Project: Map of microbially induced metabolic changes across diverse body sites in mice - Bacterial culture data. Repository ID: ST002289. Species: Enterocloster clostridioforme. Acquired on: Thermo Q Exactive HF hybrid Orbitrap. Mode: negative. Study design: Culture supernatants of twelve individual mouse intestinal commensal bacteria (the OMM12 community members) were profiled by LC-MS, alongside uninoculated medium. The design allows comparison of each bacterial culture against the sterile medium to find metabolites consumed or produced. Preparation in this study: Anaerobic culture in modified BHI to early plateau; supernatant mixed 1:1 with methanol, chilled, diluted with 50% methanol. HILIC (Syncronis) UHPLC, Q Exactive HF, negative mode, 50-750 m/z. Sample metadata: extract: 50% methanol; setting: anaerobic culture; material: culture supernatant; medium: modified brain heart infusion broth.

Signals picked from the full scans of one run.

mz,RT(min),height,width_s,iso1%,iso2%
426.095,4.46,1.2e4,5,-,-
348.152,4.46,1.1e4,5,-,-
433.169,4.46,9.2e3,5,-,-
362.147,4.47,5.5e4,5,16,26
411.187,4.47,4.5e4,5,16,-
158.045,4.47,1.9e4,6,-,-
389.166,4.47,1.8e4,5,-,-
394.158,4.47,1.4e4,5,-,-
401.959,4.48,1.7e4,5,-,-
361.114,4.48,1.5e4,5,-,-
568.296,4.48,1.3e4,4,-,-
144.030,4.49,7.5e4,6,-,-
100.926,4.49,4.9e4,23,-,-
199.108,4.49,3.2e4,8,-,-
312.074,4.49,1.1e4,7,-,-
159.029,4.51,5.3e4,6,-,-
322.103,4.51,2.6e4,6,-,-
230.081,4.51,9.5e3,6,-,-
215.885,4.51,9.2e3,22,-,-
213.888,4.52,1.6e4,21,-,-
229.938,4.52,1.5e4,29,-,-
331.092,4.52,1.2e4,5,-,-
323.968,4.52,1.1e4,21,-,-
185.949,4.53,7.2e4,27,-,-
246.846,4.53,5.0e4,22,-,-
222.810,4.53,4.9e4,11,-,-
248.843,4.53,1.6e4,20,-,-
246.097,4.53,1.5e4,6,-,-
141.959,4.53,1.4e4,41,-,-
284.957,4.53,1.4e4,21,-,-
245.946,4.53,1.2e4,22,-,-
104.953,4.53,9.8e3,51,-,-
250.071,4.53,9.6e3,5,-,-
271.129,4.53,9.3e3,9,-,-
244.849,4.55,5.3e4,21,-,-
115.020,4.55,1.9e4,25,-,-
169.833,4.55,1.7e4,22,-,-
196.978,4.55,1.2e4,21,-,-
191.931,4.55,1.2e4,34,-,-
238.952,4.55,1.1e4,22,-,-
298.139,4.55,1.0e4,14,-,-
443.190,4.55,9.6e3,11,-,-
299.098,4.55,9.5e3,5,-,-
201.957,4.56,8.5e4,23,-,-
102.948,4.56,6.6e4,43,-,-
128.959,4.56,6.6e4,90,-,-
255.821,4.56,4.2e4,19,-,-
157.036,4.56,4.1e4,4,-,-
339.198,4.56,3.9e4,10,20,-
102.956,4.56,3.3e4,47,-,-
180.899,4.56,2.1e4,42,-,-
167.836,4.56,2.1e4,19,-,-
398.090,4.56,1.4e4,25,-,-
113.988,4.56,1.2e4,58,-,-
430.028,4.56,1.2e4,37,-,-
189.931,4.56,1.2e4,46,-,-
245.113,4.56,9.6e3,16,-,-
96.009,4.56,9.4e3,10,-,-
149.027,4.56,9.2e3,51,-,-
113.035,4.57,6.2e4,7,-,-
376.113,4.57,1.2e4,5,-,-
191.928,4.57,1.2e4,23,-,-
173.962,4.57,1.2e4,27,-,-
416.166,4.57,1.2e4,7,-,-
143.046,4.58,2.0e4,7,-,-
284.098,4.58,1.7e4,27,-,-
228.087,4.58,1.1e4,6,-,-
298.176,4.58,9.0e3,6,-,-
325.183,4.59,7.6e4,12,16,-
263.100,4.59,2.0e4,4,-,-
405.953,4.59,1.8e4,4,-,-
426.059,4.59,1.2e4,4,-,-
533.223,4.59,1.0e4,3,-,-
377.092,4.59,1.0e4,4,-,-
409.030,4.59,1.0e4,4,-,-
341.043,4.61,7.3e4,4,10,10
326.095,4.61,6.1e4,5,12,-
401.959,4.61,5.9e4,4,12,89
348.116,4.61,5.7e4,4,13,-
387.048,4.61,4.4e4,4,12,-
242.115,4.61,3.5e4,4,-,-
197.129,4.61,3.1e4,4,-,-
299.077,4.61,3.0e4,4,-,-
526.224,4.61,2.9e4,4,-,-
505.226,4.61,2.8e4,4,-,-
396.061,4.61,2.5e4,4,-,-
145.931,4.61,2.3e4,23,-,-
261.087,4.61,2.2e4,5,-,-
325.079,4.61,2.2e4,4,-,-
353.131,4.61,2.2e4,4,-,-
331.150,4.61,2.0e4,6,-,-
118.926,4.61,1.7e4,101,-,-
369.030,4.61,1.7e4,4,-,-
300.101,4.61,1.4e4,4,-,-
336.040,4.61,1.3e4,4,-,-
364.090,4.61,9.2e3,4,-,-
301.074,4.61,8.7e3,4,-,-
328.186,4.62,8.5e4,5,13,-
188.932,4.62,2.2e4,38,-,-
273.108,4.62,1.5e4,4,-,-
229.915,4.62,1.1e4,78,-,-
311.167,4.63,5.8e4,12,19,-
151.060,4.63,5.3e4,10,-,-
257.818,4.63,4.5e4,16,-,-
146.923,4.63,2.9e4,17,-,-
207.918,4.63,2.8e4,6,-,-
192.928,4.63,2.7e4,17,-,-
129.975,4.63,2.5e4,5,-,-
136.862,4.63,1.9e4,23,-,-
174.001,4.63,1.7e4,7,-,-
259.815,4.63,1.4e4,16,-,-
322.936,4.63,1.1e4,10,-,-
119.946,4.63,1.1e4,7,-,-
324.933,4.63,1.1e4,12,-,-
289.742,4.63,1.0e4,19,-,-
163.928,4.63,1.0e4,6,-,-
90.933,4.63,9.5e3,23,-,-
194.923,4.63,9.2e3,21,-,-
112.953,4.63,8.8e3,7,-,-
193.815,4.64,4.1e4,23,-,-
101.980,4.64,3.0e4,7,-,-
285.144,4.64,2.6e4,5,-,-
111.020,4.64,2.6e4,11,-,-
387.139,4.64,2.1e4,6,-,-
287.745,4.64,1.1e4,21,-,-
187.860,4.64,1.1e4,7,-,-
148.918,4.64,1.0e4,18,-,-
226.823,4.64,9.4e3,4,-,-
202.957,4.64,9.1e3,25,-,-
128.007,4.65,7.3e4,2,-,-
171.052,4.65,5.4e4,4,-,-
229.958,4.65,1.5e4,10,-,-
208.855,4.65,1.5e4,4,-,-
264.009,4.65,1.3e4,6,-,-
244.967,4.66,3.8e4,33,-,-
392.142,4.66,3.2e4,4,-,-
245.059,4.67,5.8e4,4,-,-
242.012,4.67,4.9e4,5,-,-
388.186,4.67,4.1e4,4,-,-
93.045,4.67,3.1e4,11,-,-
501.200,4.67,2.8e4,4,-,-
85.029,4.67,2.5e4,5,-,-
252.086,4.67,2.2e4,4,-,-
127.648,4.67,1.8e4,4,-,-
300.093,4.67,1.8e4,4,-,-
313.879,4.67,1.6e4,5,-,-
435.153,4.67,1.3e4,4,-,-
343.124,4.67,1.3e4,5,-,-
222.043,4.67,1.3e4,6,-,-
185.092,4.67,1.3e4,7,-,-
348.969,4.67,1.2e4,9,-,-
300.791,4.67,1.1e4,5,-,-
128.045,4.68,5.6e4,2,-,-
128.022,4.68,5.2e4,2,-,-
321.172,4.68,2.8e4,5,-,-
153.868,4.68,2.7e4,25,-,-
155.865,4.68,1.8e4,15,-,-
374.101,4.68,1.7e4,4,-,-
308.097,4.69,6.9e4,10,-,-
699.375,4.69,6.3e4,5,43,-
295.090,4.69,6.2e4,5,-,-
128.044,4.69,6.1e4,2,-,-
121.029,4.69,3.4e4,10,-,-
600.268,4.69,3.4e4,2,-,-
554.130,4.69,3.1e4,4,-,-
456.069,4.69,3.1e4,5,-,-
202.035,4.69,2.5e4,4,-,-
124.954,4.69,1.8e4,10,-,-
128.417,4.69,1.6e4,7,-,-
419.155,4.69,1.6e4,5,-,-
322.025,4.69,1.5e4,5,-,-
182.009,4.69,1.5e4,11,-,-
285.061,4.69,1.4e4,5,-,-
249.084,4.69,1.4e4,5,-,-
291.876,4.69,1.3e4,4,-,-
248.930,4.69,1.3e4,12,-,-
373.032,4.69,1.3e4,4,-,-
387.943,4.69,1.3e4,4,-,-
137.966,4.69,1.1e4,8,-,-
367.019,4.69,1.1e4,4,-,-
191.972,4.69,1.1e4,15,-,-
153.019,4.69,1.0e4,6,-,-
389.940,4.69,9.5e3,4,-,-
209.066,4.69,9.1e3,30,-,-
355.014,4.70,7.6e4,5,14,-
228.100,4.70,6.0e4,5,-,-
539.106,4.70,5.7e4,4,-,-
512.208,4.70,5.5e4,5,-,-
164.011,4.70,5.0e4,12,-,-
334.100,4.70,3.8e4,4,-,-
229.936,4.70,3.8e4,9,-,-
511.087,4.70,3.8e4,5,-,-
538.135,4.70,2.5e4,5,-,-
269.962,4.70,2.5e4,8,-,-
225.965,4.70,2.4e4,3,-,-
188.941,4.70,2.2e4,10,-,-
296.036,4.70,2.0e4,9,-,-
139.006,4.70,1.9e4,5,-,-
610.156,4.70,1.9e4,3,-,-
473.059,4.70,1.8e4,4,-,-
297.151,4.70,1.7e4,11,-,-
127.685,4.70,1.7e4,9,-,-
82.029,4.70,1.6e4,5,-,-
243.954,4.70,1.6e4,9,-,-
214.054,4.70,1.4e4,10,-,-
265.146,4.70,1.3e4,7,-,-
169.958,4.70,1.3e4,4,-,-
443.176,4.70,1.2e4,6,-,-
297.030,4.70,1.2e4,8,-,-
591.062,4.70,1.2e4,6,-,-
477.194,4.71,7.9e4,4,29,-
382.045,4.71,7.4e4,6,14,-
292.869,4.71,6.8e4,20,-,-
394.100,4.71,5.3e4,4,-,-
430.082,4.71,4.9e4,9,17,-
201.039,4.71,3.4e4,5,-,-
189.040,4.71,3.1e4,4,-,-
287.123,4.71,3.0e4,7,-,-
178.017,4.71,2.8e4,5,-,-
456.210,4.71,2.3e4,4,-,-
368.030,4.71,2.3e4,4,-,-
529.150,4.71,2.2e4,5,-,-
414.139,4.71,1.8e4,7,-,-
124.991,4.71,1.7e4,6,-,-
154.998,4.71,1.4e4,6,-,-
98.949,4.71,1.4e4,9,-,-
277.072,4.71,1.3e4,9,-,-
186.933,4.71,1.3e4,7,-,-
446.040,4.71,1.2e4,4,-,-
151.947,4.71,1.1e4,10,-,-
444.033,4.71,1.0e4,9,-,-
463.104,4.71,9.8e3,5,-,-
355.005,4.71,9.7e3,5,-,-
232.931,4.72,7.7e4,9,16,-
293.141,4.72,6.4e4,4,-,-
246.933,4.72,5.3e4,10,-,-
310.996,4.72,5.0e4,9,-,-
191.030,4.72,4.7e4,10,-,-
85.999,4.72,4.2e4,10,-,-
260.113,4.72,3.3e4,8,-,-
346.972,4.72,3.2e4,10,-,-
317.116,4.72,3.1e4,4,-,-
245.061,4.72,2.8e4,9,-,-
318.998,4.72,2.8e4,8,-,-
357.142,4.72,2.7e4,4,-,-
339.999,4.72,2.4e4,7,-,-
328.028,4.72,2.3e4,4,-,-
174.040,4.72,2.0e4,14,-,-
127.654,4.72,2.0e4,7,-,-
328.054,4.72,1.8e4,6,-,-
183.969,4.72,1.6e4,10,-,-
286.880,4.72,1.5e4,19,-,-
262.928,4.72,1.5e4,11,-,-
280.983,4.72,1.4e4,8,-,-
291.876,4.72,1.3e4,3,-,-
359.001,4.72,1.3e4,9,-,-
318.736,4.73,7.1e4,22,-,-
600.307,4.73,6.6e4,6,36,-
265.110,4.73,5.0e4,3,-,-
375.129,4.73,3.4e4,4,-,-
246.087,4.73,3.1e4,4,-,-
127.648,4.73,2.5e4,7,-,-
505.192,4.73,2.4e4,2,-,-
269.939,4.73,2.4e4,10,-,-
128.423,4.73,2.3e4,9,-,-
439.067,4.73,2.2e4,5,-,-
364.036,4.73,2.0e4,10,-,-
138.019,4.73,1.8e4,80,-,-
231.076,4.73,1.7e4,3,-,-
63.992,4.73,1.5e4,13,-,-
258.074,4.73,1.5e4,8,-,-
564.164,4.73,1.5e4,9,-,-
446.056,4.73,1.4e4,6,-,-
351.999,4.73,1.3e4,9,-,-
214.127,4.73,1.2e4,12,-,-
127.456,4.73,9.9e3,3,-,-
266.968,4.73,9.8e3,8,-,-
125.895,4.73,8.7e3,7,-,-
406.124,4.74,6.2e4,4,26,-
228.959,4.74,6.2e4,9,-,-
71.014,4.74,5.7e4,4,-,-
312.996,4.74,4.0e4,10,-,-
155.951,4.74,3.3e4,12,-,-
210.957,4.74,3.1e4,9,-,-
267.952,4.74,2.9e4,12,-,-
283.978,4.74,2.4e4,9,-,-
266.983,4.74,2.0e4,10,-,-
199.108,4.74,1.8e4,8,-,-
166.008,4.74,1.7e4,11,-,-
328.983,4.74,1.6e4,9,-,-
128.386,4.74,1.5e4,10,-,-
272.957,4.74,1.5e4,13,-,-
176.997,4.74,1.4e4,2,-,-
186.045,4.74,1.3e4,14,-,-
94.004,4.74,1.2e4,49,-,-
320.996,4.74,1.2e4,7,-,-
82.954,4.74,1.2e4,6,-,-
194.962,4.74,1.2e4,5,-,-
309.101,4.74,1.0e4,5,-,-
61.979,4.75,3.0e4,8,-,-
96.960,4.75,2.6e4,12,-,-
232.042,4.75,2.0e4,9,-,-
173.025,4.75,1.6e4,10,-,-
59.996,4.75,1.5e4,3,-,-
124.987,4.75,1.4e4,10,-,-
340.077,4.75,1.4e4,5,-,-
127.685,4.75,1.1e4,6,-,-
428.105,4.75,1.1e4,5,-,-
62.985,4.75,9.8e3,14,-,-
280.055,4.75,9.7e3,7,-,-
356.108,4.75,9.5e3,3,-,-
427.196,4.75,9.3e3,2,-,-
469.264,4.75,8.8e3,4,-,-
374.170,4.76,5.5e4,4,20,-
228.986,4.76,4.9e4,13,-,-
128.009,4.76,4.2e4,4,-,-
128.023,4.76,4.1e4,10,-,-
373.991,4.76,4.0e4,11,-,-
128.026,4.76,3.6e4,6,-,-
412.020,4.76,3.4e4,8,-,-
390.868,4.76,2.5e4,23,-,-
503.212,4.76,2.3e4,4,-,-
358.004,4.76,1.8e4,9,-,-
241.972,4.76,1.6e4,35,-,-
280.102,4.76,1.4e4,9,-,-
226.952,4.76,1.0e4,9,-,-
157.967,4.76,9.3e3,18,-,-
437.166,4.76,9.0e3,2,-,-
211.996,4.77,4.6e4,19,-,-
422.170,4.77,4.6e4,4,26,-
229.959,4.77,4.0e4,20,-,-
187.990,4.77,3.2e4,18,-,-
228.963,4.77,3.1e4,9,-,-
180.878,4.77,2.9e4,7,-,-
396.012,4.77,2.9e4,10,-,-
411.223,4.77,2.8e4,6,-,-
347.046,4.77,2.8e4,12,-,-
61.997,4.77,2.6e4,11,-,-
312.975,4.77,2.0e4,15,-,-
455.249,4.77,2.0e4,4,-,-
306.010,4.77,1.8e4,4,-,-
551.212,4.77,1.6e4,2,-,-
231.955,4.77,1.6e4,22,-,-
305.113,4.77,1.5e4,3,-,-
185.970,4.77,1.4e4,8,-,-
359.144,4.77,1.4e4,3,-,-
386.056,4.77,1.4e4,11,-,-
378.983,4.77,1.3e4,12,-,-
358.124,4.77,1.2e4,10,-,-
275.964,4.77,1.1e4,17,-,-
488.234,4.77,9.6e3,3,-,-
257.121,4.77,9.3e3,10,-,-
215.032,4.77,8.7e3,14,-,-
425.239,4.79,7.9e4,6,33,-
423.223,4.79,3.1e4,6,-,-
190.071,4.79,2.7e4,6,-,-
165.990,4.79,2.7e4,15,-,-
244.970,4.79,2.5e4,33,-,-
314.992,4.79,1.4e4,8,-,-
251.006,4.79,1.4e4,5,-,-
235.032,4.80,7.7e4,16,9,-
187.041,4.80,4.8e4,13,-,-
240.048,4.80,4.4e4,19,-,-
295.946,4.80,3.1e4,22,-,-
245.113,4.80,1.5e4,6,-,-
336.949,4.80,1.4e4,13,-,-
289.878,4.80,1.3e4,6,-,-
173.962,4.80,9.2e3,10,-,-
110.975,4.81,4.2e4,11,-,-
358.142,4.81,2.8e4,4,-,-
214.015,4.81,2.0e4,13,-,-
217.930,4.81,1.6e4,10,-,-
212.001,4.81,1.5e4,4,-,-
280.925,4.81,1.2e4,13,-,-
375.991,4.81,1.0e4,6,-,-
307.944,4.81,9.0e3,10,-,-
256.118,4.82,5.5e4,12,-,-
248.921,4.82,2.7e4,19,-,-
68.014,4.82,2.3e4,8,-,-
271.985,4.82,1.5e4,10,-,-
467.212,4.82,1.4e4,4,-,-
401.166,4.82,9.4e3,4,-,-
338.171,4.83,4.7e4,6,20,-
388.186,4.83,4.2e4,5,26,-
187.024,4.83,2.9e4,5,-,-
68.995,4.83,1.6e4,8,-,-
381.084,4.83,1.1e4,5,-,-
517.228,4.83,1.0e4,4,-,-
246.949,4.83,1.0e4,8,-,-
169.025,4.84,2.2e4,52,-,-
143.034,4.84,1.6e4,5,-,-
243.134,4.84,1.5e4,11,-,-
451.181,4.84,9.7e3,3,-,-
185.949,4.85,3.1e4,5,-,-
441.197,4.85,3.0e4,7,30,-
144.991,4.85,2.5e4,4,-,-
285.144,4.85,1.6e4,12,-,-
308.076,4.85,1.5e4,3,-,-
309.042,4.85,1.3e4,4,-,-
244.949,4.85,1.3e4,16,-,-
